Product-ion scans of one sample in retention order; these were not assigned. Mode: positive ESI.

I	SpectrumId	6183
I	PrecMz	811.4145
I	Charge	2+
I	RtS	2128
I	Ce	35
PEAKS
ion 666.171: 0.23
ion 680.103: 0.81
ion 681.021: 0.16
ion 722.649: 0.22
ion 736.280: 0.96
ion 737.015: 1.00
ion 788.132: 0.34
ion 788.969: 0.07
ion 793.149: 0.10
ion 793.949: 0.08
ion 801.744: 0.09
ion 994.454: 0.07
ion 1065.488: 0.13
ion 1066.582: 0.08
ion 1164.549: 0.26
ion 1165.589: 0.18
ion 1221.547: 0.12
ion 1222.554: 0.12
//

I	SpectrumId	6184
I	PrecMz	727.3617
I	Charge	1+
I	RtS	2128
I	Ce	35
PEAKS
ion 232.009: 0.12
ion 312.364: 0.11
ion 420.842: 0.11
ion 469.140: 0.10
ion 471.471: 0.11
ion 597.426: 1.00
ion 609.570: 0.38
ion 610.268: 0.11
ion 611.531: 0.07
ion 614.490: 0.29
ion 615.402: 0.18
ion 628.456: 0.19
ion 629.243: 0.44
ion 668.012: 0.11
ion 685.086: 0.11
ion 695.535: 0.11
ion 708.710: 0.62
ion 709.417: 0.82
//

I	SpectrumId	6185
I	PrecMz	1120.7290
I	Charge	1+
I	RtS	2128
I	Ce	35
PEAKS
ion 557.421: 0.34
ion 570.384: 0.41
ion 651.531: 0.21
ion 783.944: 0.25
ion 796.429: 0.87
ion 864.255: 0.16
ion 879.325: 0.52
ion 912.459: 0.38
ion 958.290: 0.18
ion 964.716: 0.71
ion 973.752: 0.25
ion 977.625: 0.26
ion 990.067: 0.96
ion 1007.788: 0.52
ion 1010.351: 0.39
ion 1012.102: 0.17
ion 1060.294: 0.34
ion 1093.655: 1.00
//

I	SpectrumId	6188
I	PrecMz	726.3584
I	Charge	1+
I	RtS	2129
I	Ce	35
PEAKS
ion 276.235: 0.08
ion 353.250: 0.10
ion 371.391: 0.16
ion 470.052: 0.16
ion 525.416: 0.11
ion 571.168: 0.08
ion 596.524: 1.00
ion 609.407: 0.41
ion 613.475: 0.76
ion 614.476: 0.29
ion 627.495: 0.49
ion 628.523: 0.25
ion 652.090: 0.09
ion 681.398: 0.13
ion 690.483: 0.17
ion 695.937: 0.08
ion 707.779: 0.42
ion 708.514: 0.62
//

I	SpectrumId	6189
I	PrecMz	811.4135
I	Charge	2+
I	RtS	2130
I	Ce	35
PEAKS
ion 666.053: 0.12
ion 679.845: 0.31
ion 680.550: 0.25
ion 722.655: 0.11
ion 723.483: 0.04
ion 736.635: 1.00
ion 737.438: 0.20
ion 788.200: 0.18
ion 793.266: 0.06
ion 794.184: 0.05
ion 801.823: 0.05
ion 1065.482: 0.07
ion 1066.484: 0.04
ion 1164.557: 0.17
ion 1165.660: 0.11
ion 1166.563: 0.04
ion 1221.592: 0.06
ion 1222.645: 0.06
//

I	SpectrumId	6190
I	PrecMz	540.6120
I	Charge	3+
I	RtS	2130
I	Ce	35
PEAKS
ion 232.199: 0.86
ion 279.363: 0.20
ion 327.274: 0.19
ion 332.406: 0.34
ion 369.437: 0.38
ion 375.066: 0.34
ion 408.333: 0.36
ion 410.635: 0.69
ion 447.939: 0.24
ion 462.473: 0.23
ion 464.635: 0.26
ion 479.151: 0.32
ion 482.419: 0.41
ion 484.168: 0.41
ion 494.895: 0.39
ion 507.719: 0.29
ion 522.204: 0.90
ion 523.498: 1.00
//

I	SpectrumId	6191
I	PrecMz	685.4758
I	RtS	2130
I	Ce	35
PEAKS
ion 196.172: 0.04
ion 209.159: 0.06
ion 261.183: 0.07
ion 279.192: 0.05
ion 317.144: 0.11
ion 342.278: 0.10
ion 343.236: 0.06
ion 359.320: 0.05
ion 400.243: 0.04
ion 430.115: 0.11
ion 473.347: 0.06
ion 573.489: 1.00
ion 587.361: 0.34
ion 605.440: 0.05
ion 611.500: 0.09
ion 641.807: 0.06
ion 666.471: 0.04
ion 667.451: 0.27
//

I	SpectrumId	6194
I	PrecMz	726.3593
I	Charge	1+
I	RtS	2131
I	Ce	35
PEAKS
ion 333.163: 0.26
ion 413.167: 0.08
ion 464.316: 0.12
ion 486.308: 0.08
ion 529.009: 0.09
ion 569.450: 0.12
ion 593.445: 0.16
ion 596.272: 1.00
ion 608.559: 0.12
ion 609.478: 0.31
ion 613.466: 0.52
ion 614.618: 0.10
ion 627.385: 0.32
ion 628.503: 0.12
ion 685.350: 0.09
ion 707.432: 0.69
ion 708.418: 0.63
ion 714.039: 0.15
//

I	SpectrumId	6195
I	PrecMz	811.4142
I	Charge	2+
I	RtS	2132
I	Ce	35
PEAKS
ion 666.179: 0.09
ion 680.155: 0.43
ion 681.153: 0.11
ion 722.628: 0.10
ion 736.661: 1.00
ion 737.501: 0.16
ion 788.239: 0.17
ion 789.050: 0.04
ion 793.241: 0.05
ion 794.114: 0.06
ion 801.756: 0.05
ion 1065.474: 0.04
ion 1066.545: 0.05
ion 1164.590: 0.12
ion 1165.568: 0.11
ion 1166.581: 0.04
ion 1221.543: 0.06
ion 1222.620: 0.06
//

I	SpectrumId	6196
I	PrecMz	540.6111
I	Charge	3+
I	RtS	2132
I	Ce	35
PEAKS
ion 313.384: 0.28
ion 319.212: 0.27
ion 327.070: 0.62
ion 328.766: 0.27
ion 360.374: 0.37
ion 368.844: 0.21
ion 404.744: 0.33
ion 449.305: 0.77
ion 458.383: 0.22
ion 464.148: 0.25
ion 466.243: 0.62
ion 520.420: 0.26
ion 522.368: 1.00
ion 523.339: 0.51
ion 528.848: 0.28
ion 679.704: 0.69
ion 736.618: 0.35
ion 785.158: 0.22
//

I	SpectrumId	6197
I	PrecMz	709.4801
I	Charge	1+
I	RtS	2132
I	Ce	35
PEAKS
ion 596.381: 0.08
ion 597.547: 1.00
ion 691.312: 0.03
//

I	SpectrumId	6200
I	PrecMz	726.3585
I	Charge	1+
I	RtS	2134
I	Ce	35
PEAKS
ion 333.260: 0.21
ion 449.539: 0.13
ion 487.315: 0.25
ion 524.539: 0.13
ion 541.668: 0.12
ion 563.358: 0.25
ion 596.021: 0.86
ion 596.649: 1.00
ion 608.191: 0.78
ion 609.301: 0.24
ion 613.381: 0.78
ion 614.336: 0.29
ion 626.913: 0.15
ion 627.531: 0.54
ion 628.522: 0.21
ion 685.399: 0.18
ion 707.543: 0.44
ion 708.298: 0.89
//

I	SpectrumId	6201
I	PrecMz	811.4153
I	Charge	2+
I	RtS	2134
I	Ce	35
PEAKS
ion 665.799: 0.06
ion 666.496: 0.09
ion 679.805: 0.21
ion 680.503: 0.35
ion 722.743: 0.12
ion 736.651: 1.00
ion 737.390: 0.20
ion 788.248: 0.20
ion 793.647: 0.10
ion 801.921: 0.05
ion 995.469: 0.03
ion 1065.456: 0.06
ion 1066.512: 0.05
ion 1164.628: 0.14
ion 1165.533: 0.13
ion 1166.650: 0.04
ion 1221.592: 0.07
ion 1222.661: 0.04
//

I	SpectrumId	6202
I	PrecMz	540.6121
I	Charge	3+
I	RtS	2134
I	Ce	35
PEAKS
ion 203.368: 0.55
ion 273.281: 0.39
ion 308.085: 0.28
ion 327.222: 0.55
ion 339.434: 0.23
ion 346.558: 0.35
ion 366.344: 0.49
ion 405.897: 0.63
ion 432.268: 0.28
ion 435.900: 0.20
ion 455.407: 0.27
ion 462.400: 0.47
ion 483.639: 0.29
ion 498.657: 0.99
ion 518.863: 0.20
ion 523.214: 0.62
ion 524.415: 0.21
ion 525.608: 1.00
//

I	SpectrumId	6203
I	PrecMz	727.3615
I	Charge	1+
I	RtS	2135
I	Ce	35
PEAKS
ion 317.022: 0.33
ion 333.162: 0.36
ion 353.072: 0.13
ion 375.159: 0.15
ion 469.356: 0.20
ion 469.985: 0.13
ion 471.421: 0.11
ion 516.989: 0.12
ion 596.920: 0.73
ion 597.609: 0.96
ion 613.694: 0.17
ion 614.787: 0.29
ion 615.500: 0.16
ion 628.067: 0.20
ion 629.292: 0.38
ion 682.952: 0.14
ion 692.477: 0.10
ion 709.053: 1.00
//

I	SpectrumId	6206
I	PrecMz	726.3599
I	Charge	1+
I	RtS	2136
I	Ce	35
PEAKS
ion 315.100: 0.13
ion 333.292: 0.22
ion 351.232: 0.12
ion 427.180: 0.13
ion 492.397: 0.13
ion 569.440: 0.18
ion 596.025: 0.75
ion 596.652: 0.45
ion 608.317: 0.28
ion 609.252: 0.13
ion 611.024: 0.20
ion 613.330: 1.00
ion 614.473: 0.63
ion 627.466: 0.61
ion 628.492: 0.19
ion 685.203: 0.12
ion 707.519: 0.31
ion 708.492: 0.34
//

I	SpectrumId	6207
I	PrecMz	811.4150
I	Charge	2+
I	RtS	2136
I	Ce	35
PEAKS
ion 666.103: 0.16
ion 666.963: 0.03
ion 679.880: 0.29
ion 680.615: 0.27
ion 722.642: 0.11
ion 727.851: 0.05
ion 736.646: 1.00
ion 737.516: 0.16
ion 788.137: 0.17
ion 788.945: 0.04
ion 793.523: 0.07
ion 801.739: 0.05
ion 1065.482: 0.07
ion 1066.458: 0.04
ion 1164.547: 0.15
ion 1165.543: 0.08
ion 1221.551: 0.07
ion 1222.620: 0.04
//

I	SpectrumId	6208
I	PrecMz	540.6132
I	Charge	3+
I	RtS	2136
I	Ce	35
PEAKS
ion 227.254: 0.32
ion 237.190: 0.21
ion 251.245: 0.13
ion 280.296: 0.20
ion 323.167: 0.14
ion 351.371: 0.15
ion 392.522: 0.14
ion 441.303: 0.22
ion 475.607: 1.00
ion 483.035: 0.53
ion 485.655: 0.20
ion 494.924: 0.36
ion 496.450: 0.32
ion 512.273: 0.37
ion 522.349: 0.27
ion 523.306: 0.40
ion 524.477: 0.12
ion 680.285: 0.17
//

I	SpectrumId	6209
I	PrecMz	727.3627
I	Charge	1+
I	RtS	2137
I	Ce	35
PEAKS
ion 373.377: 0.07
ion 446.384: 0.12
ion 526.933: 0.11
ion 597.171: 0.54
ion 597.817: 0.39
ion 609.305: 0.29
ion 610.520: 0.14
ion 614.478: 0.21
ion 615.174: 0.09
ion 625.406: 0.10
ion 628.387: 0.16
ion 629.343: 0.29
ion 631.183: 0.08
ion 665.458: 0.07
ion 685.371: 0.08
ion 708.538: 0.54
ion 709.313: 1.00
ion 717.685: 0.09
//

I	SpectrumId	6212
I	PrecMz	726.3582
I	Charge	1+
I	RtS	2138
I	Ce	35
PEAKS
ion 385.269: 0.07
ion 413.325: 0.06
ion 415.217: 0.13
ion 483.037: 0.08
ion 487.275: 0.07
ion 596.369: 1.00
ion 597.013: 0.07
ion 605.500: 0.08
ion 608.411: 0.11
ion 609.262: 0.19
ion 613.507: 0.54
ion 614.478: 0.17
ion 625.490: 0.10
ion 627.476: 0.34
ion 628.475: 0.24
ion 660.578: 0.13
ion 707.098: 0.09
ion 708.329: 0.82
//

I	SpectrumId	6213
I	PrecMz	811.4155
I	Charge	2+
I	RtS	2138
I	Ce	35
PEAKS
ion 666.120: 0.15
ion 680.129: 0.60
ion 680.991: 0.14
ion 722.709: 0.13
ion 728.181: 0.06
ion 736.351: 0.52
ion 737.069: 1.00
ion 788.454: 0.26
ion 793.183: 0.09
ion 794.078: 0.06
ion 802.194: 0.05
ion 1065.525: 0.07
ion 1066.600: 0.06
ion 1164.500: 0.14
ion 1165.546: 0.19
ion 1166.596: 0.06
ion 1221.603: 0.06
ion 1222.615: 0.07
//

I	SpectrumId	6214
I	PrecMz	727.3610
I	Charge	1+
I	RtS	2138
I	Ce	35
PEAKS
ion 293.102: 0.13
ion 445.933: 0.17
ion 464.080: 0.10
ion 489.159: 0.11
ion 585.571: 0.14
ion 597.428: 1.00
ion 609.628: 0.17
ion 614.432: 0.19
ion 615.625: 0.19
ion 628.176: 0.12
ion 629.334: 0.67
ion 632.470: 0.10
ion 677.995: 0.41
ion 685.441: 0.18
ion 695.473: 0.18
ion 707.245: 0.11
ion 708.579: 0.34
ion 709.349: 0.63
//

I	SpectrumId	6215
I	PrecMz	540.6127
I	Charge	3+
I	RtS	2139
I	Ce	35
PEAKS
ion 187.346: 0.27
ion 270.046: 0.27
ion 273.973: 0.27
ion 298.531: 1.00
ion 302.345: 0.15
ion 327.228: 0.20
ion 397.231: 0.34
ion 406.342: 0.22
ion 421.458: 0.43
ion 432.348: 0.29
ion 441.537: 0.40
ion 456.190: 0.22
ion 481.417: 0.47
ion 504.389: 0.31
ion 509.098: 0.24
ion 522.550: 0.68
ion 523.211: 0.62
ion 575.393: 0.53
//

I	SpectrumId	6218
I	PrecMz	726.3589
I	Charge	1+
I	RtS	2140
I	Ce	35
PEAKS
ion 317.259: 0.07
ion 333.058: 0.19
ion 404.309: 0.08
ion 431.382: 0.07
ion 488.537: 0.07
ion 527.263: 0.09
ion 529.619: 0.07
ion 596.592: 0.72
ion 608.432: 0.10
ion 609.297: 0.08
ion 613.436: 1.00
ion 614.502: 0.26
ion 627.539: 0.55
ion 628.509: 0.17
ion 682.224: 0.06
ion 698.503: 0.10
ion 707.559: 0.18
ion 708.340: 0.54
//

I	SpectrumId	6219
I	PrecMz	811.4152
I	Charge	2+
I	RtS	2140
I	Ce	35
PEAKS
ion 665.873: 0.10
ion 666.589: 0.07
ion 680.096: 0.51
ion 681.028: 0.08
ion 722.424: 0.08
ion 723.157: 0.10
ion 728.098: 0.04
ion 736.604: 1.00
ion 737.446: 0.21
ion 788.122: 0.17
ion 788.964: 0.04
ion 793.271: 0.06
ion 801.727: 0.06
ion 1065.525: 0.07
ion 1066.478: 0.05
ion 1164.565: 0.18
ion 1165.595: 0.11
ion 1221.625: 0.06
//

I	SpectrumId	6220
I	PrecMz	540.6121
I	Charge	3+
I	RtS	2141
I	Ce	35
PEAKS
ion 158.061: 0.23
ion 177.289: 0.22
ion 209.201: 0.29
ion 210.982: 0.39
ion 220.331: 0.34
ion 232.079: 0.22
ion 279.332: 0.24
ion 296.347: 0.57
ion 300.026: 0.34
ion 314.371: 0.28
ion 326.974: 0.61
ion 403.187: 0.14
ion 428.454: 0.18
ion 442.544: 0.20
ion 481.908: 1.00
ion 522.480: 0.75
ion 609.182: 0.32
ion 680.059: 0.19
//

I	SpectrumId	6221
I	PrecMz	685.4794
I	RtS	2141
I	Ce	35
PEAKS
ion 261.195: 0.05
ion 317.362: 0.29
ion 363.195: 0.10
ion 415.492: 0.08
ion 429.999: 0.15
ion 441.366: 0.07
ion 454.744: 0.06
ion 499.652: 0.08
ion 535.420: 0.11
ion 573.548: 1.00
ion 587.485: 0.71
ion 625.737: 0.11
ion 637.079: 0.08
ion 640.590: 0.09
ion 653.140: 0.10
ion 661.287: 0.10
ion 667.214: 0.11
ion 668.722: 0.10
//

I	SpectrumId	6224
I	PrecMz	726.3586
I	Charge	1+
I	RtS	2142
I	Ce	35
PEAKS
ion 334.236: 0.18
ion 372.134: 0.14
ion 385.287: 0.12
ion 445.034: 0.13
ion 469.686: 0.14
ion 563.196: 0.11
ion 596.434: 0.91
ion 607.775: 0.15
ion 609.449: 0.29
ion 613.385: 1.00
ion 614.607: 0.13
ion 627.469: 0.76
ion 628.473: 0.32
ion 652.594: 0.13
ion 685.192: 0.25
ion 699.404: 0.10
ion 707.257: 0.46
ion 708.295: 0.71
//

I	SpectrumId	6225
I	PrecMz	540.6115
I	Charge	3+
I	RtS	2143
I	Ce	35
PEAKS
ion 209.736: 0.58
ion 320.235: 0.69
ion 327.383: 1.00
ion 341.232: 0.19
ion 398.142: 0.27
ion 408.185: 0.31
ion 429.459: 0.83
ion 457.347: 0.13
ion 465.625: 0.51
ion 481.026: 0.56
ion 482.901: 0.60
ion 493.308: 0.24
ion 522.634: 0.81
ion 525.915: 0.36
ion 584.102: 0.15
ion 624.830: 0.76
ion 1221.769: 0.20
//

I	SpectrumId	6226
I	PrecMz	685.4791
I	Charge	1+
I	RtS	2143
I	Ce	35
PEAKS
ion 261.186: 0.07
ion 265.199: 0.16
ion 317.340: 0.54
ion 333.331: 0.05
ion 342.228: 0.08
ion 350.846: 0.05
ion 429.130: 0.05
ion 441.480: 0.05
ion 473.135: 0.05
ion 476.436: 0.10
ion 555.473: 0.11
ion 569.453: 0.09
ion 573.378: 1.00
ion 587.454: 0.59
ion 595.430: 0.08
ion 653.649: 0.05
ion 667.178: 0.14
ion 668.287: 0.10
//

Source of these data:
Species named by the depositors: Brassica oleracea var. capitata
Acquired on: LTQ-FT (Thermo Fisher Scientific)
Sample: cultivar: Satsukiou; organism: Brassica oleracea var. capitata; tissue: leaf
Dataset: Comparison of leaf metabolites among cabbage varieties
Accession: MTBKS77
